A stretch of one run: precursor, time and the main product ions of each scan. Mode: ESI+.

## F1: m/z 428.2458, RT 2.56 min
86.099 138
104.108 465
108.016 138
123.043 184
124.998 126
133.086 270
137.063 126
140.042 132
161.094 167
165.068 155
171.100 126
174.054 149
177.048 161
184.075 890
219.150 189
225.108 379
226.103 999
227.136 132
275.133 149
277.122 132
294.150 138
315.105 132
316.111 138
317.116 132
321.836 132
369.182 138
410.191 218
423.241 143

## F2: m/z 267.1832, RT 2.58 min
113.055 226
120.078 226
123.045 226
125.061 226
137.098 226
139.074 236
145.099 415
151.009 236
157.084 565
165.073 226
173.132 254
175.094 452
179.146 245
182.088 236
191.104 339
203.143 386
213.113 999
214.110 462
221.154 481
222.147 264
223.144 226
231.125 970
231.172 226
232.127 669
249.114 330
249.145 367
265.102 462
265.141 707

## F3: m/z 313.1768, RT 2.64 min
95.048 82
95.087 86
105.033 446
130.071 86
141.090 130
149.060 999
149.128 89
157.134 124
169.072 93
181.067 86
189.063 86
193.116 110
195.111 89
202.080 127
205.099 89
215.093 93
224.095 96
227.097 103
235.103 110
237.094 124
249.082 96
252.126 86
277.129 292
279.139 86
281.138 130
297.192 130
311.145 168
311.183 127

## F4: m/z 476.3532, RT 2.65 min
132.083 83
133.085 207
135.080 80
167.059 80
177.111 305
178.117 80
190.089 86
207.110 83
216.119 86
221.142 105
227.094 80
235.130 102
238.101 80
239.093 83
239.145 92
259.107 89
267.156 312
268.158 115
283.168 83
297.111 95
310.082 89
353.209 99
399.145 204
415.248 108
455.116 92
459.279 999
460.278 277
461.285 99

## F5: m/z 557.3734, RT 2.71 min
143.118 399
155.087 263
161.989 218
167.067 236
181.048 999
187.118 236
199.056 345
202.116 218
225.079 300
239.007 245
247.091 263
249.123 227
298.123 281
299.126 254
323.144 281
337.103 345
343.099 754
344.122 354
367.135 390
370.244 227
391.125 245
398.131 236
438.156 236
477.215 236
478.010 272
480.118 227
552.284 245
555.282 454

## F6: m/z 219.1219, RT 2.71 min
90.900 275
105.067 228
115.054 566
127.055 275
128.062 621
129.071 598
130.079 228
131.049 330
141.069 362
143.058 212
144.056 299
145.064 496
155.062 456
157.064 755
158.072 291
159.050 377
159.077 362
160.051 220
169.065 543
173.080 291
174.067 299
174.092 275
175.072 299
183.103 330
189.090 795
190.096 464
191.102 323
201.091 999

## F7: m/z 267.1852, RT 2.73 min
110.105 244
115.054 455
122.044 288
123.076 244
125.052 255
128.065 433
129.071 300
138.026 255
141.070 255
147.089 255
153.026 288
159.114 266
164.071 300
165.163 266
173.001 266
173.092 266
180.105 322
181.120 511
185.054 266
197.048 288
205.094 288
243.066 255
249.114 610
249.149 444
250.113 466
251.183 322
265.102 621
265.143 999

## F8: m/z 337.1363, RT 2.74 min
120.082 511
127.871 442
143.084 581
143.119 906
145.065 442
149.058 999
149.153 650
164.086 442
165.091 535
166.084 465
173.124 465
197.115 442
200.066 465
218.120 442
238.088 511
277.105 442
281.128 442
285.119 465
291.154 511
293.186 535
295.136 488
297.118 465
310.190 581
311.157 488
317.088 535
318.087 558
322.128 558
335.125 488

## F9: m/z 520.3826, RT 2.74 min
120.082 117
127.068 89
133.087 384
167.067 89
175.118 80
177.110 112
178.051 77
178.115 80
179.135 74
181.048 94
219.100 106
265.105 100
265.138 129
265.168 89
267.156 146
268.091 97
281.137 232
283.147 89
325.152 77
335.672 74
337.110 200
414.221 77
415.244 92
459.284 97
498.491 120
503.306 999
504.310 292
505.313 320

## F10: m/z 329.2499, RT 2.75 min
95.048 109
96.993 97
99.042 109
103.082 109
109.104 105
123.079 117
149.059 999
155.106 239
158.095 121
171.100 101
175.119 186
179.086 105
181.126 113
188.035 105
209.066 109
217.080 109
226.178 105
235.082 101
239.111 105
251.095 109
267.219 170
269.194 101
276.787 105
294.184 101
295.169 247
311.210 137
312.195 146
327.210 174

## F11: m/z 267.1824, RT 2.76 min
97.099 123
103.053 128
107.047 123
109.063 123
115.059 128
120.078 155
123.082 230
131.045 123
131.084 182
137.072 123
137.132 134
141.092 128
147.038 123
155.107 118
163.109 118
164.996 144
166.076 150
173.093 182
177.086 123
182.098 128
192.106 123
221.111 134
249.079 123
249.147 203
253.824 134
259.946 155
265.104 647
265.139 999

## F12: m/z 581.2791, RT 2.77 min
128.059 103
132.056 134
145.062 134
167.071 200
169.065 112
171.081 120
173.097 166
181.050 144
183.065 144
191.069 100
201.085 125
203.069 132
217.087 107
231.103 200
233.117 999
265.137 183
267.158 322
268.154 100
337.104 396
371.145 166
401.160 806
402.163 462
403.175 972
404.179 388
405.180 110
417.157 122
419.171 445
420.171 105

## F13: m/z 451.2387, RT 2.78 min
117.070 100
128.049 90
140.050 121
143.113 83
147.044 162
147.080 135
167.070 332
180.075 97
193.078 118
197.096 90
205.086 86
226.066 104
227.065 107
229.108 100
241.109 128
265.086 100
271.095 152
318.023 90
329.140 391
345.133 173
347.148 999
348.150 232
349.157 97
361.126 93
385.187 107
421.181 332
422.184 183
445.240 86

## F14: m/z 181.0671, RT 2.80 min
92.029 118
95.010 99
97.968 154
102.065 99
108.020 142
109.905 95
110.038 170
117.001 103
123.007 312
123.042 146
123.081 190
123.894 99
124.012 95
125.061 99
126.949 95
132.030 103
135.043 111
138.031 142
150.065 178
151.050 91
153.055 999
154.062 162
155.060 91
165.086 126
168.076 134
170.014 95
171.063 268
179.107 154

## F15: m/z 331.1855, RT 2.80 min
105.033 437
111.080 137
131.050 115
137.056 188
149.060 999
151.041 99
151.073 281
152.056 93
153.071 118
163.074 166
165.072 137
178.090 124
181.065 109
182.067 118
192.092 118
193.093 99
227.104 163
238.064 86
247.097 96
253.086 140
255.103 259
272.103 112
283.125 109
285.110 217
287.125 239
288.129 322
313.141 262
331.189 124

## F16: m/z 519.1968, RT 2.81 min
130.089 583
139.067 888
143.006 583
157.099 638
160.129 638
177.084 583
181.049 999
187.107 694
207.096 583
210.085 583
221.076 583
237.001 722
243.169 694
258.141 666
261.109 944
261.188 666
279.124 638
281.138 611
283.146 805
292.091 611
293.135 861
337.105 666
339.019 611
371.083 638
372.156 666
434.154 611
439.111 666
517.614 666

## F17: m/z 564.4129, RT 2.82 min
113.109 92
133.088 333
157.062 107
157.112 111
167.069 118
177.111 281
178.112 152
207.093 104
262.153 89
265.157 107
281.164 89
282.135 92
284.160 96
307.155 370
323.148 148
335.176 115
337.109 178
353.219 122
365.141 207
387.151 163
415.245 89
459.125 100
476.663 89
503.306 92
547.330 999
548.338 370
557.305 92
561.156 170

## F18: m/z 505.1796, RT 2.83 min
106.075 217
107.082 226
119.090 217
122.070 254
123.045 254
182.047 292
209.151 999
242.137 217
251.125 500
257.088 236
262.104 254
265.143 471
266.144 217
268.081 245
270.113 217
279.128 226
284.066 217
324.194 217
329.154 217
362.129 254
375.096 226
391.216 236
421.145 245
426.745 273
473.154 245
485.214 217
498.256 217
499.193 226

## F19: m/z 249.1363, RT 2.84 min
91.053 246
103.057 278
115.055 460
116.060 476
123.048 246
123.082 214
128.060 405
129.072 270
141.069 436
145.068 238
147.042 254
159.080 999
160.050 317
161.097 293
171.115 230
172.048 349
173.058 246
187.073 825
188.075 230
189.090 452
191.066 341
191.104 317
197.895 222
199.075 325
204.073 325
219.101 222
231.103 508
233.080 420

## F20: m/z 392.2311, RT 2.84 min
160.061 127
172.062 126
173.070 43
188.059 40
189.066 109
255.103 30
260.150 999
261.151 106

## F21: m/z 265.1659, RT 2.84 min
98.107 97
105.067 132
115.053 272
116.061 104
125.095 419
127.074 104
143.104 118
161.058 186
171.048 158
171.101 290
175.013 93
177.010 93
179.079 90
187.112 125
189.116 132
190.063 90
195.005 147
197.014 150
205.084 140
219.101 122
227.126 644
231.139 186
234.080 104
245.138 595
246.140 204
249.113 999
250.115 158
263.125 129

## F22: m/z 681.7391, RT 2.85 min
163.079 79
177.033 82
181.083 98
191.104 79
225.972 79
254.148 86
260.147 101
265.140 86
286.120 79
337.106 574
337.156 168
338.108 269
339.140 199
343.052 82
345.167 86
351.182 110
353.200 101
365.135 999
366.143 260
367.161 104
369.230 171
383.199 104
397.186 98
423.220 82
475.089 86
532.177 82
658.765 95
675.341 128

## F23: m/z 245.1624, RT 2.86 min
93.068 105
95.084 121
97.103 154
99.080 93
102.995 113
107.084 162
110.066 97
110.107 97
111.048 97
111.089 113
122.979 109
125.096 999
126.098 141
135.118 162
143.104 311
165.082 101
167.112 275
169.084 137
171.101 955
172.106 194
173.132 97
183.105 109
189.112 708
192.113 97
211.081 97
211.129 170
227.128 566
228.131 174

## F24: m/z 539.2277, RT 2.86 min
110.032 38
151.041 90
171.065 35
179.068 76
181.049 999
182.051 129
197.081 187
199.059 127
251.073 40
271.055 33
281.139 35
325.090 56
337.104 147
338.106 74
343.103 172
344.110 41
349.144 31
359.101 30
505.781 34
507.500 38

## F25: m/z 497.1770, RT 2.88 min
145.048 63
153.054 88
154.064 63
170.892 65
174.101 63
181.049 999
181.096 68
182.054 113
197.076 63
199.061 80
207.053 70
209.075 73
267.157 135
279.146 83
325.088 120
331.173 73
333.150 70
337.104 323
338.109 78
343.103 278
412.180 68
418.200 83
434.838 68
457.057 65
468.468 80
474.275 83
481.140 83
495.182 70

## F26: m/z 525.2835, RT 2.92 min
122.036 85
131.051 122
133.065 117
135.080 75
137.059 880
138.062 87
151.075 130
163.075 228
164.076 79
174.068 64
177.090 100
181.050 169
181.087 90
189.094 70
203.110 77
263.104 70
267.156 94
295.131 203
296.135 79
327.158 999
328.161 141
329.161 66
344.161 56
345.168 222
365.137 371
366.140 103
367.150 55
404.169 71

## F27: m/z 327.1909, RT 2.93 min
101.093 85
107.071 268
108.077 43
133.065 50
137.059 197
145.068 48
156.109 33
163.076 74
163.132 999
164.136 161
283.213 37
284.125 41
295.131 74
301.127 34
325.200 79

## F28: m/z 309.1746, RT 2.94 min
121.064 312
122.057 286
125.095 545
127.115 350
139.049 999
157.099 286
163.119 312
165.025 299
165.093 325
181.056 286
182.107 312
190.078 286
193.102 402
206.064 312
210.096 415
215.141 325
219.149 325
226.136 312
229.112 338
245.063 286
246.148 286
263.088 506
264.056 350
287.103 454
291.132 688
293.084 299
293.179 325
307.150 831

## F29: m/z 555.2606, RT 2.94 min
110.076 41
115.892 39
130.050 45
145.055 51
151.038 94
161.059 45
181.050 999
182.057 87
183.061 56
186.129 41
199.058 225
235.065 41
241.123 41
247.128 69
267.154 68
285.125 80
286.119 62
291.127 41
292.180 54
293.137 48
303.120 53
309.166 87
325.090 100
343.098 400
344.102 136
428.213 47
535.190 47
553.567 44

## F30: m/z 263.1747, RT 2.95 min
97.101 55
98.104 35
107.087 68
109.101 34
125.096 475
126.099 53
135.079 67
143.105 33
153.091 78
171.101 724
182.106 150
189.112 350
190.115 34
209.154 143
210.153 39
227.128 999
227.161 58
228.131 96
245.139 984
246.143 146
247.138 47
255.145 42

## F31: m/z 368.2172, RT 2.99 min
120.055 42
133.102 33
137.095 32
148.050 128
149.056 59
191.142 51
218.127 258
219.132 34
236.139 999
237.140 158
366.136 60

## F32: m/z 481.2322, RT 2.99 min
107.047 129
122.033 118
137.024 107
137.060 999
151.043 110
178.076 105
181.050 96
194.073 217
221.057 107
251.062 116
265.083 198
271.090 94
277.085 151
285.112 413
289.086 105
297.106 369
309.113 184
315.125 190
321.114 94
327.112 102
335.140 110
339.116 110
401.140 105
421.164 350
433.160 341
434.162 102
445.167 165
451.170 121

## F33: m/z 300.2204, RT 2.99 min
107.054 406
115.024 343
128.081 343
130.080 375
133.083 343
139.119 343
141.093 343
168.109 421
179.074 390
183.102 531
194.151 359
204.111 406
210.117 421
213.093 484
219.102 359
225.082 437
228.096 406
245.054 390
245.129 500
246.994 359
250.025 359
254.178 359
257.246 671
267.159 999
280.155 546
281.185 359
282.179 952
290.116 359

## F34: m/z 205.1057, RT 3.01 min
74.919 79
101.037 105
102.046 293
103.060 79
115.010 79
115.053 560
116.057 119
117.069 300
118.074 76
119.049 89
126.048 92
128.060 102
129.033 79
129.068 165
131.046 125
132.051 79
145.065 485
146.068 102
147.041 162
155.062 297
163.043 76
163.111 102
173.059 999
174.062 125
175.059 119
184.084 132
190.062 590
203.072 76

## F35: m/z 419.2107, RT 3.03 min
115.052 193
117.069 180
128.064 103
145.065 176
147.042 71
156.056 213
167.070 348
173.060 396
190.062 280
203.072 104
205.086 999
206.088 194
208.052 77
217.086 467
218.086 71
219.100 113
235.096 427
236.099 97
247.097 182
265.108 280
315.082 91
330.108 248
331.117 138
351.124 146
383.150 276
384.152 103
401.159 150
402.164 68

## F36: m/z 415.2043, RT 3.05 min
99.046 300
117.001 255
120.079 300
121.090 266
122.099 255
125.096 277
132.097 277
135.010 411
153.022 677
163.046 277
171.029 555
188.068 266
209.051 511
211.095 633
220.027 266
221.047 400
227.061 999
229.058 266
229.111 277
230.106 344
245.068 710
249.952 300
263.079 722
285.072 266
287.160 266
363.214 444
397.233 300
413.210 366

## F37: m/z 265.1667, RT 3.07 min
99.042 171
105.071 166
109.101 108
115.050 350
121.101 375
125.060 166
128.060 137
130.045 112
131.050 154
131.083 175
145.063 187
154.069 108
164.984 117
165.019 108
173.061 279
190.062 387
191.058 154
197.115 208
205.088 529
207.136 166
209.116 999
210.122 108
217.085 345
219.090 175
229.147 179
235.095 183
249.114 158
249.149 399

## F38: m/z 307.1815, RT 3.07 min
81.999 308
98.947 256
99.978 243
135.033 346
152.046 320
167.144 320
173.124 243
187.073 346
189.046 269
193.080 269
193.155 269
205.078 256
212.064 333
215.092 320
221.117 269
222.156 295
223.134 359
229.148 256
248.132 256
251.164 269
268.029 256
270.067 256
270.168 282
271.137 384
273.111 256
274.187 295
289.142 308
305.135 999

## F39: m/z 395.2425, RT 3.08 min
121.084 217
132.081 236
147.117 207
149.031 207
169.064 217
183.095 311
185.115 349
190.097 207
195.118 264
197.079 245
197.135 245
199.179 273
201.126 226
211.176 207
220.107 207
223.052 217
233.077 339
235.067 302
317.130 245
318.108 311
331.101 226
334.085 217
338.142 217
351.172 217
377.263 236
384.200 226
393.188 999
393.228 321

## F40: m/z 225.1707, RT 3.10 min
99.046 97
100.048 54
105.067 81
107.047 48
111.111 47
119.086 52
123.082 66
125.093 73
127.073 70
135.078 81
137.094 86
138.099 82
145.098 57
147.115 81
148.093 47
149.093 104
151.027 68
151.112 70
153.098 73
165.127 141
167.107 50
171.126 77
189.125 116
207.138 999
208.143 79
209.155 75
211.011 48
214.128 55

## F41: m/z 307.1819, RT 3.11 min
120.051 636
121.063 454
135.017 500
146.085 477
171.037 568
181.048 454
199.066 500
208.073 522
214.116 568
227.166 568
235.174 522
238.150 568
255.128 522
261.156 477
263.055 477
263.081 545
263.175 545
273.148 545
275.119 545
285.055 636
288.223 522
289.128 500
289.165 545
290.215 500
291.120 545
291.166 590
298.071 477
305.141 999

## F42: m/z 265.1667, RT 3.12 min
100.965 232
108.996 242
109.099 293
112.122 232
121.100 303
125.065 272
135.114 252
137.102 252
147.050 283
149.095 252
162.042 313
163.106 252
165.022 262
185.046 252
191.105 727
196.067 293
199.139 252
205.084 384
209.086 252
213.122 393
215.035 252
229.144 293
231.139 373
237.102 242
247.084 262
249.146 999
249.183 272
263.123 656

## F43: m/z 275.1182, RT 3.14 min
92.054 65
104.106 65
105.034 73
107.049 999
127.038 108
136.115 65
141.085 62
143.093 75
149.060 62
153.092 75
155.106 59
161.062 65
162.095 73
169.049 420
189.059 67
191.108 89
192.092 70
195.111 70
199.094 65
200.069 59
205.098 65
212.106 73
213.128 59
220.131 62
221.117 65
238.908 70
254.116 78
273.169 81

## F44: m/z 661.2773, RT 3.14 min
129.083 91
131.050 79
140.051 111
151.039 219
153.059 88
177.055 142
180.791 85
181.050 999
182.051 159
199.060 221
209.078 85
225.109 82
239.080 79
258.084 102
275.074 91
294.174 85
301.104 94
305.132 94
319.117 326
323.185 79
325.089 150
341.154 97
343.103 321
344.110 139
347.150 108
347.182 88
351.181 119
355.148 79

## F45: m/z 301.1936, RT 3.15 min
101.061 163
111.043 170
121.104 150
123.083 144
133.098 150
137.061 137
153.129 114
163.111 255
177.057 108
181.091 95
181.122 565
183.130 157
191.106 513
193.116 140
205.119 101
209.117 999
223.131 137
227.126 372
241.139 118
249.148 300
249.185 131
267.089 104
267.158 183
267.194 108
268.166 111
283.148 189
285.210 137
299.121 104

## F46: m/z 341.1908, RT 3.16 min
105.034 615
115.046 95
128.051 88
130.091 84
139.067 99
140.987 99
141.020 95
163.074 999
163.114 117
164.078 84
165.122 113
169.047 92
175.018 84
177.057 84
181.048 231
185.121 84
197.051 99
203.146 99
206.067 92
224.133 81
246.126 99
264.315 84
267.156 135
321.175 99
323.151 106
324.106 110
325.090 161
339.213 187

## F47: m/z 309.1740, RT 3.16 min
113.054 61
115.054 78
128.063 72
128.099 72
131.089 61
132.891 64
153.096 78
158.996 61
165.067 75
167.108 72
175.113 64
181.132 70
193.050 61
201.077 64
209.121 93
229.061 64
231.172 75
235.125 64
257.151 72
273.118 93
273.198 78
281.158 67
289.143 64
291.132 999
291.238 70
292.139 353
293.148 75
307.152 295

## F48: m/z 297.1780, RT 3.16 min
96.090 59
105.069 122
107.049 359
107.081 59
108.056 94
111.078 120
115.054 115
133.064 999
139.077 103
141.063 63
143.074 61
159.000 61
161.132 59
174.989 59
177.092 129
178.085 59
178.136 59
181.081 59
191.110 249
223.079 103
237.094 87
245.191 91
257.242 120
258.088 66
264.169 73
279.129 101
280.145 91
295.169 87

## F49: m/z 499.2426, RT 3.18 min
107.047 350
112.970 270
147.115 240
155.077 240
175.121 250
180.001 270
181.051 240
185.115 240
210.128 240
219.073 250
221.079 240
223.129 460
247.058 410
283.141 240
294.099 270
295.087 240
301.141 250
304.182 240
316.150 250
325.103 250
337.099 999
343.103 500
404.014 250
496.192 410
496.677 250
497.172 330
497.212 250
497.266 440

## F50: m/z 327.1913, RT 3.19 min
113.963 92
121.065 155
122.038 131
128.060 138
131.047 92
133.062 151
137.059 999
138.064 151
151.078 158
157.065 115
163.074 575
164.077 138
165.086 112
187.077 115
191.083 118
193.123 151
208.070 95
217.050 95
263.110 108
264.107 118
285.269 108
295.134 296
295.188 115
296.135 99
309.206 102
312.189 99
325.156 112
325.197 749

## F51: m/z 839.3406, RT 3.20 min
107.051 92
151.037 500
153.052 92
181.049 999
182.052 186
185.080 124
200.070 92
219.074 72
229.124 70
238.085 67
241.073 94
253.182 67
255.106 94
275.087 149
279.129 82
283.080 85
295.080 99
301.094 102
311.118 99
313.092 162
313.142 191
315.161 80
343.102 221
353.134 72
488.702 72
527.174 75
657.203 77
695.265 70

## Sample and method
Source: Homo sapiens
Acquired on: maXis
Material: skin swab
Data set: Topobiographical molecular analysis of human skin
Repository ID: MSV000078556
